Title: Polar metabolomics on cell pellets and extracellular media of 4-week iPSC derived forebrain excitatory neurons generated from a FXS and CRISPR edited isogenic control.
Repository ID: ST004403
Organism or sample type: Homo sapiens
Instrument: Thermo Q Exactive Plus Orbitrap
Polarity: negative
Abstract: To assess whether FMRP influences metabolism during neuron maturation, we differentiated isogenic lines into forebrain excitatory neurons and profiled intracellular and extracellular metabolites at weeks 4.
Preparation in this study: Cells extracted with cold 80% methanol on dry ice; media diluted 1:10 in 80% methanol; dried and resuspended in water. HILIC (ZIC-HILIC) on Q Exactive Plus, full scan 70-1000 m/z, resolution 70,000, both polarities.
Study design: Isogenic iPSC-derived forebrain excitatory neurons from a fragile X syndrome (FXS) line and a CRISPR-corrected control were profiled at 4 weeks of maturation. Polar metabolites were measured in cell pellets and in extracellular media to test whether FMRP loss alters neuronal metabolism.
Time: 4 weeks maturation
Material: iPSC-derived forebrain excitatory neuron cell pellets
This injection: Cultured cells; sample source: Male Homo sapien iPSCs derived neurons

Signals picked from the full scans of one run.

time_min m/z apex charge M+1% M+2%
5.67 99.019 1.5e6 - - -
5.67 90.008 1.5e6 - - -
5.67 81.044 1.5e6 - - -
5.67 108.019 1.2e6 - - -
5.67 93.008 1.1e6 - - -
5.69 411.057 1.7e6 1 13 8
5.71 203.082 7.8e6 1 11 -
5.71 148.043 2.3e6 - - -
5.74 132.056 3.9e6 - - -
5.74 130.040 1.7e6 - - -
5.79 146.045 6.1e6 1 6 -
5.81 92.024 1.5e6 - - -
5.81 98.023 9.8e5 - - -
5.81 82.040 9.2e5 - - -
5.89 416.098 4.1e6 - - -
5.93 94.979 5.0e6 - - -
6.00 106.040 1.1e7 - - -
6.05 136.051 1.3e6 - - -
6.10 151.025 1.2e6 - - -
6.12 166.053 1.0e6 - - -
6.15 129.018 1.9e6 1 6 -
6.15 191.019 1.5e6 1 6 -
6.27 94.979 6.4e6 - - -
6.36 116.070 3.9e7 1 5 -
6.39 83.024 2.4e6 - - -
6.39 89.023 1.4e6 - - -
6.39 82.028 1.1e6 - - -
6.48 172.957 1.6e6 - - -
6.53 132.056 1.6e6 - - -
6.58 94.979 7.7e6 - - -
6.58 76.969 1.1e6 - - -
6.60 114.055 1.0e8 1 6 -
6.65 180.066 8.3e6 1 10 -
6.65 186.086 1.1e6 - - -
6.67 170.996 1.5e6 - - -
6.69 109.040 2.4e6 - - -
6.69 83.024 2.0e6 - - -
6.69 82.028 8.0e5 - - -
6.72 107.035 4.0e6 - - -
6.72 132.056 2.2e6 - - -
6.72 105.045 8.2e5 1 9 -
6.72 122.035 8.0e5 - - -
6.96 94.979 5.5e6 - - -
7.08 270.946 1.3e6 1 6 100
7.13 80.915 1.2e6 - - -
7.13 228.000 1.1e6 - - -
7.13 78.918 9.6e5 - - -
7.17 135.029 4.4e6 1 5 -
7.20 92.927 2.2e6 - - -
7.20 98.966 1.6e6 - - -
7.22 245.043 1.3e6 1 7 -
7.25 94.924 2.0e6 - - -
7.25 330.919 8.3e5 - - -
7.27 96.968 6.5e6 - - -
7.29 98.966 2.3e6 - - -
7.32 92.927 2.9e6 - - -
7.34 96.968 6.9e6 1 1 1
7.34 128.891 3.6e6 1 13 -
7.34 94.924 2.2e6 - - -
7.34 198.954 1.0e6 - - -
7.37 130.888 4.2e6 1 12 42
7.37 220.101 1.1e6 - - -
7.39 217.048 2.9e7 1 7 35
7.39 285.046 6.2e6 1 4 3
7.39 181.071 4.9e6 1 7 -
7.39 208.934 4.7e6 - - -
7.39 286.912 2.1e6 - - -
7.39 232.925 1.9e6 - - -
7.39 210.931 1.8e6 - - -
7.39 207.068 1.5e6 - - -
7.39 284.049 1.5e6 - - -
7.39 290.088 1.2e6 1 14 1
7.39 142.050 1.1e6 1 9 -
7.39 117.018 1.1e6 - - -
7.39 312.909 9.6e5 1 25 46
7.39 288.909 8.8e5 - - -
7.39 363.023 8.5e5 1 15 7
7.39 308.099 1.5e6 1 12 2
7.41 106.040 9.9e6 1 6 1
7.41 107.035 3.4e6 1 4 -
7.41 128.034 2.7e6 - - -
7.41 83.024 2.7e6 - - -
7.41 109.040 2.2e6 1 6 -
7.41 145.051 2.1e6 1 7 -
7.41 89.023 2.0e6 - - -
7.41 131.035 1.2e6 - - -
7.41 148.051 1.2e6 - - -
7.41 122.035 1.2e6 - - -
7.41 91.029 1.1e6 - - -
7.41 136.051 1.0e6 - - -
7.41 134.035 9.9e5 - - -
7.41 92.024 9.8e5 - - -
7.41 163.062 9.5e5 - - -
7.41 157.051 8.9e5 - - -
7.42 226.012 1.1e6 1 9 39
7.44 226.996 1.6e7 - - -
7.44 228.993 5.6e6 1 7 1
7.44 99.007 1.6e6 1 5 -
7.44 111.008 1.1e6 - - -
7.44 208.985 1.0e6 - - -
7.53 119.053 1.2e6 - - -
7.53 176.009 8.4e5 - - -
7.56 300.130 1.6e6 1 10 2
7.58 94.979 6.6e6 - - -
7.58 130.050 1.1e6 - - -
7.60 74.023 7.2e6 1 2 -
7.60 88.039 1.8e6 - - -
7.60 109.040 1.2e6 - - -
7.63 118.050 1.0e8 1 5 -
7.63 195.050 1.6e7 1 7 2
7.63 259.091 4.3e6 1 9 1
7.63 165.040 1.0e6 1 5 -
7.63 292.017 8.3e5 - - -
7.63 245.095 1.3e6 1 12 -
7.65 139.984 5.5e6 - - -
7.65 72.008 1.6e6 - - -
7.68 142.998 4.0e6 1 5 -
7.68 173.008 3.1e6 1 7 -
7.68 375.154 1.0e6 1 13 -
7.68 271.103 1.4e6 1 8 -
7.70 310.078 2.7e6 1 12 3
7.70 292.068 2.1e6 - - -
7.72 202.072 1.8e6 1 9 -
7.75 89.023 1.9e6 - - -
7.77 175.024 3.1e6 - - -
7.79 88.039 1.5e7 1 3 -
7.79 283.114 1.2e6 1 8 -
7.79 87.044 8.7e5 - - -
7.82 130.050 4.4e6 1 7 -
7.82 130.061 3.3e6 1 5 -
7.82 387.165 2.0e6 1 12 2
7.84 88.039 1.5e7 1 3 -
7.85 318.096 4.1e6 - - -
7.87 154.061 9.1e6 1 7 -
7.87 171.006 8.2e6 1 3 -
7.87 197.021 1.7e6 1 5 -
7.87 256.096 2.0e6 1 9 -
7.91 89.023 1.7e6 - - -
7.94 145.061 3.4e7 1 6 1
7.94 94.979 6.3e6 - - -
7.94 112.050 5.1e6 1 4 -
7.94 127.050 2.8e6 1 5 -
7.94 193.035 9.1e5 - - -
7.94 402.165 8.7e5 1 13 4
7.96 175.024 1.8e7 1 7 1
7.96 136.051 1.1e6 - - -
7.96 131.035 9.8e5 - - -
8.01 124.006 9.2e6 1 2 5
8.01 131.045 2.5e6 1 4 -
8.05 106.040 9.2e6 - - -
8.05 89.023 1.7e6 - - -
8.05 136.051 1.0e6 - - -
8.08 83.024 2.5e6 - - -
8.08 466.124 2.3e6 1 15 2
8.08 131.035 1.3e6 - - -
8.08 487.179 1.2e6 1 21 5
8.10 662.103 9.0e5 - - -
8.11 341.109 2.4e6 1 14 4
8.11 540.055 9.3e5 1 18 5
8.13 107.035 6.3e6 - - -
8.13 132.056 3.3e6 - - -
8.13 145.051 3.0e6 - - -
8.13 131.035 2.0e6 - - -
8.13 157.051 1.5e6 - - -
8.13 120.056 1.5e6 - - -
8.13 171.067 1.5e6 - - -
8.13 148.051 1.4e6 - - -
8.13 130.040 1.4e6 - - -
8.13 134.035 1.4e6 - - -
8.13 122.035 1.3e6 - - -
8.13 105.045 1.3e6 - - -
8.13 133.051 1.2e6 - - -
8.13 136.051 1.2e6 - - -
8.13 163.062 1.2e6 - - -
8.13 159.067 1.1e6 - - -
8.13 121.040 1.1e6 - - -
8.13 186.078 9.8e5 - - -
8.13 175.062 9.3e5 - - -
8.13 107.024 8.6e5 - - -
8.13 189.078 8.2e5 - - -
8.15 488.163 1.0e6 1 20 7
8.27 106.040 1.5e7 - - -
8.27 83.024 3.3e6 - - -
8.27 131.035 2.2e6 - - -
8.27 122.035 1.8e6 - - -
8.27 114.018 1.5e6 - - -
8.27 82.028 1.5e6 - - -
8.27 92.024 1.5e6 - - -
8.27 78.958 9.8e5 - - -
8.29 102.055 6.2e6 - - -
8.29 161.045 4.8e6 1 6 -
8.29 130.086 3.7e6 - - -
8.29 74.023 2.9e6 - - -
8.32 188.056 8.8e6 1 8 -
8.34 123.055 9.0e5 - - -
8.36 107.035 7.2e6 - - -
8.36 74.023 5.3e6 - - -
8.36 109.039 4.4e6 - - -
8.36 145.051 4.0e6 1 6 92
8.36 132.056 2.8e6 - - -
8.36 91.029 2.4e6 - - -
8.36 131.035 2.2e6 - - -
8.36 92.024 1.6e6 - - -
8.36 157.051 1.6e6 - - -
8.36 134.035 1.5e6 - - -
8.36 154.061 1.5e6 - - -
8.36 130.040 1.3e6 - - -
8.36 171.067 1.2e6 - - -
8.36 90.008 9.8e5 - - -
8.36 93.008 8.2e5 - - -
8.39 146.045 6.1e7 1 6 3
8.39 306.077 5.5e6 1 11 2
8.39 96.968 3.5e6 - - -
8.39 78.958 1.6e6 - - -
8.41 102.055 8.5e6 1 5 -
8.41 94.979 6.5e6 - - -
8.46 74.023 9.7e6 - - -
8.46 89.023 1.7e6 - - -
8.48 142.050 1.3e6 - - -
8.50 94.979 5.9e6 - - -
8.50 114.018 2.6e6 1 6 24
8.50 148.051 1.9e6 - - -
8.50 136.051 1.7e6 - - -
8.50 121.051 1.6e6 - - -
8.50 163.062 1.5e6 - - -
8.50 156.029 1.4e6 - - -
8.50 159.067 1.4e6 - - -
8.50 174.032 1.3e6 - - -
8.50 112.039 1.2e6 - - -
8.50 150.066 1.2e6 - - -
8.50 108.019 1.2e6 - - -
8.50 162.066 9.8e5 - - -
8.50 110.035 9.5e5 - - -
8.50 95.024 8.3e5 - - -
8.53 106.040 1.9e7 - - -
8.53 74.023 1.1e7 1 2 -
8.53 107.035 8.9e6 1 1 -
8.53 145.051 4.5e6 1 8 5
8.53 109.039 4.4e6 - - -
8.53 132.056 4.2e6 1 7 -
8.53 118.040 2.8e6 - - -
8.53 78.958 2.7e6 - - -
8.53 120.056 2.3e6 - - -
8.53 157.051 2.1e6 - - -
8.53 122.035 2.0e6 - - -
8.53 130.040 1.9e6 - - -
8.53 171.067 1.8e6 - - -
8.53 134.035 1.7e6 - - -
8.53 105.045 1.7e6 - - -
8.53 133.051 1.5e6 - - -
8.53 115.002 1.4e6 - - -
8.53 175.062 1.3e6 - - -
8.53 147.067 1.2e6 - - -
8.53 186.078 1.2e6 - - -
8.53 187.062 1.2e6 - - -
8.53 123.055 1.1e6 - - -
8.53 189.078 1.0e6 - - -
8.53 93.008 9.8e5 - - -
8.53 174.046 9.5e5 - - -
8.53 146.035 9.3e5 - - -
8.53 144.056 8.3e5 - - -
8.53 160.051 8.2e5 - - -
8.53 173.046 8.1e5 - - -
8.53 172.062 8.1e5 - - -
8.55 104.034 1.2e7 1 4 -
8.58 174.040 1.7e8 1 7 1
8.58 128.034 1.8e7 1 6 -
8.58 130.050 1.1e7 1 6 -
8.58 214.048 8.0e6 1 6 -
8.58 88.039 5.7e6 - - -
8.60 118.050 8.1e5 - - -
8.62 78.958 3.9e6 - - -
8.62 114.018 2.8e6 - - -
8.62 174.048 1.2e6 - - -
8.65 182.058 7.2e6 - - -
8.65 122.984 8.1e5 - - -
8.65 244.059 4.3e6 - - -
8.67 116.071 2.9e6 - - -
8.67 114.055 2.0e6 1 8 -
8.67 168.042 8.8e5 - - -
8.69 160.061 6.9e6 1 8 -
8.72 106.040 1.1e7 - - -
8.72 142.050 2.9e6 - - -
8.74 132.029 3.1e7 1 4 5
8.76 109.040 5.6e6 1 5 -
8.76 83.024 4.4e6 - - -
8.76 148.051 2.3e6 - - -
8.76 92.024 2.1e6 - - -
8.76 82.028 1.7e6 - - -
8.76 130.040 1.6e6 - - -
8.76 124.051 1.2e6 - - -
8.76 107.024 1.2e6 - - -
8.76 108.019 1.1e6 - - -
8.76 81.044 1.1e6 - - -
8.76 82.040 1.1e6 - - -
8.76 93.008 9.7e5 - - -
8.84 107.035 8.3e6 - - -
8.84 131.035 2.6e6 - - -
8.84 134.035 1.9e6 - - -
8.84 121.051 1.8e6 - - -
8.98 147.029 5.9e6 1 6 -
8.98 210.028 4.0e6 1 4 -
8.98 129.018 2.8e6 1 6 -
8.98 87.007 1.8e6 1 5 -
8.98 117.018 1.5e6 1 5 -
9.01 606.076 1.3e6 1 20 5
9.03 112.050 3.9e6 1 4 -
9.03 191.019 3.0e6 1 7 1
9.03 78.958 2.9e6 - - -
9.08 106.040 2.8e6 1 6 -
9.08 107.035 1.3e6 - - -
9.08 109.040 1.2e6 - - -
9.12 101.023 1.3e6 1 5 -
9.15 145.013 1.4e6 1 6 -
9.17 193.035 2.4e6 1 7 1
9.20 135.029 8.1e5 - - -
9.22 96.968 9.7e6 - - -
9.22 78.958 7.0e6 - - -
9.22 94.979 3.9e6 - - -
9.24 89.023 1.7e6 - - -
9.24 107.035 1.2e6 - - -
9.27 140.011 8.0e6 1 2 1
9.27 106.040 3.3e6 1 5 -
9.27 128.034 8.8e5 - - -
9.29 237.989 9.1e5 - - -
9.32 78.958 1.9e7 - - -
9.34 107.035 8.4e5 - - -
9.36 96.968 5.9e7 1 0 -
9.41 78.958 2.5e7 - - -
9.41 158.924 1.3e6 - - -
9.41 134.016 9.3e5 - - -
9.44 96.968 6.8e7 - - -
9.44 194.946 2.5e7 - - -
9.44 176.935 1.9e7 - - -
9.44 414.846 2.7e6 1 5 2
9.46 292.924 2.7e6 1 1 3
9.46 89.023 2.2e6 1 4 -
9.46 512.823 9.7e5 1 6 5
9.48 130.086 2.7e6 - - -
9.48 116.071 2.0e6 - - -
9.48 158.924 1.2e6 - - -
9.51 133.013 2.9e7 - - -
9.51 115.002 3.2e6 1 5 -
9.51 161.045 1.8e6 1 7 -
9.53 179.055 2.6e7 1 7 1
9.56 334.880 1.2e6 - - -
9.58 106.040 3.8e6 - - -
9.58 89.023 2.0e6 - - -
9.58 221.060 1.3e6 1 8 6
9.61 254.913 9.7e5 - - -
9.63 96.968 3.3e7 - - -
9.73 78.958 9.6e6 - - -
9.77 135.029 8.5e6 1 4 3
9.77 106.040 7.3e6 1 6 2
9.77 107.035 3.6e6 1 4 -
9.77 109.040 2.2e6 1 5 -
9.77 132.056 1.8e6 1 6 -
9.77 145.051 1.7e6 - - -
9.77 207.014 1.5e6 1 6 -
9.77 83.024 1.5e6 - - -
9.77 91.029 1.2e6 1 4 -
9.77 131.035 1.1e6 - - -
9.77 148.051 9.3e5 - - -
9.77 122.035 8.3e5 - - -
9.82 505.989 3.0e6 1 12 3
9.99 106.040 6.3e6 1 6 -
9.99 107.035 3.1e6 - - -
9.99 145.051 1.6e6 - - -
9.99 132.056 1.4e6 1 7 -
9.99 148.051 8.8e5 - - -
9.99 131.035 8.5e5 - - -
9.99 92.024 8.3e5 - - -
9.99 122.035 8.2e5 - - -
10.04 128.034 8.2e5 - - -
10.06 78.958 3.2e6 - - -
10.14 96.968 6.8e6 - - -
10.14 128.034 8.7e5 - - -
10.16 401.061 2.8e6 1 13 3
10.16 303.084 1.2e7 1 12 2
10.16 285.073 3.6e6 1 12 2
10.21 128.034 8.5e5 - - -
10.28 94.979 3.5e6 - - -
10.35 78.958 2.0e6 - - -
10.35 289.068 8.5e5 1 11 3
10.45 106.040 1.4e6 - - -
10.48 205.035 9.1e5 1 7 -
10.64 130.086 1.8e6 - - -
10.69 611.146 6.0e6 1 26 10
10.69 305.069 1.3e6 2 23 -
10.70 247.057 1.0e6 1 10 2
10.79 96.959 2.0e6 - - -
10.79 109.040 8.3e5 - - -
10.81 94.979 3.6e6 - - -
10.81 106.040 3.0e6 1 5 -
10.81 107.035 1.5e6 - - -
10.81 78.958 1.3e6 - - -
10.81 132.056 8.1e5 - - -
10.89 173.008 1.1e6 1 7 -
10.91 111.008 2.2e6 - - -
10.94 191.019 2.2e7 1 7 2
